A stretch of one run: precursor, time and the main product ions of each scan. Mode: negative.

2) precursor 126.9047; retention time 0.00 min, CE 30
data = [(126.905,999)]

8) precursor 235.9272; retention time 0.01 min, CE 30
data = [(101.939,999)]

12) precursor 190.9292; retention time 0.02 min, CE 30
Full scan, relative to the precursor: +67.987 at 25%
data = [(102.948,999)]

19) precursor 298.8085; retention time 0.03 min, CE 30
data = [(273.341,78),(126.905,999)]

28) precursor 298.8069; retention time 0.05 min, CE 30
data = [(126.905,999)]

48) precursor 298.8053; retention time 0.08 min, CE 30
data = [(126.905,999)]

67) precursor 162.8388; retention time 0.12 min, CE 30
data = [(145.889,999)]

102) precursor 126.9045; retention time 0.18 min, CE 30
data = [(126.905,999)]

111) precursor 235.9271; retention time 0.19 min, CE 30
data = [(101.940,999)]

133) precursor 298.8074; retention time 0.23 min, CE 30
data = [(126.904,999)]

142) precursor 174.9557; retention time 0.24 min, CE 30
data = [(113.676,999)]

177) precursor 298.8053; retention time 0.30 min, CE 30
data = [(126.904,999)]

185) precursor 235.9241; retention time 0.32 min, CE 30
data = [(102.948,999)]

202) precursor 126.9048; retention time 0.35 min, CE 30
data = [(126.905,999)]

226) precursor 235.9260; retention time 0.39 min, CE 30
data = [(101.940,999)]

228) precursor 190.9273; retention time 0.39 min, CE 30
data = [(149.691,999)]

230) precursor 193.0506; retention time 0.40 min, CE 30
data = [(133.030,999)]

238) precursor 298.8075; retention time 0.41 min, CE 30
data = [(126.905,999)]

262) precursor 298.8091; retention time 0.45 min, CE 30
data = [(126.905,999)]

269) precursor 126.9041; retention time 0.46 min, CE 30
data = [(126.905,999)]

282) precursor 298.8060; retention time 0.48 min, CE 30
data = [(126.904,999)]

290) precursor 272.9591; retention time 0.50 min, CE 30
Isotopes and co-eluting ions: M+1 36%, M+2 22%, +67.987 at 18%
data = [(130.984,248),(114.988,999)]

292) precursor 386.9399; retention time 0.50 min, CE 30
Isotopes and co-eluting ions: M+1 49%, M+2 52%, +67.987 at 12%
data = [(216.967,77),(158.978,999),(114.988,633)]

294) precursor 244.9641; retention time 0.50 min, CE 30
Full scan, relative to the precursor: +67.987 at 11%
data = [(114.988,999)]

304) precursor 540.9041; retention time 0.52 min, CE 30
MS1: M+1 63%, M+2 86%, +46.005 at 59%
data = [(426.913,304),(272.958,334),(244.964,667),(158.979,999),(114.987,845)]

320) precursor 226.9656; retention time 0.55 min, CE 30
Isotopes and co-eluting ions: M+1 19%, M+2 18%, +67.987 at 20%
data = [(130.983,141),(114.988,999)]

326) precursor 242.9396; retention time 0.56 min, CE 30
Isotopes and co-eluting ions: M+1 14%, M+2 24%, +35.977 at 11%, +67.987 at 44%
data = [(130.985,216),(114.988,999)]

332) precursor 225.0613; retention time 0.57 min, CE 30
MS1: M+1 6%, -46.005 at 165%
data = [(157.310,999)]

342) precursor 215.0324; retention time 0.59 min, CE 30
data = [(114.304,999)]

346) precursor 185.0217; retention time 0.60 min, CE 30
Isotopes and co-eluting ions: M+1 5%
data = [(110.985,999)]

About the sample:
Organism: Ipomoea batatas
Mass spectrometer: Shimadzu LCMS-9030
Study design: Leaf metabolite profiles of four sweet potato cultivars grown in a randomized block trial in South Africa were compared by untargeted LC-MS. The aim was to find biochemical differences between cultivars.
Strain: Atacama
Extract: 80% methanol
Material: leaves
Method: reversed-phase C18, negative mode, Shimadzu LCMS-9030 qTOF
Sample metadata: sample source: leaves Biological Replication
Project: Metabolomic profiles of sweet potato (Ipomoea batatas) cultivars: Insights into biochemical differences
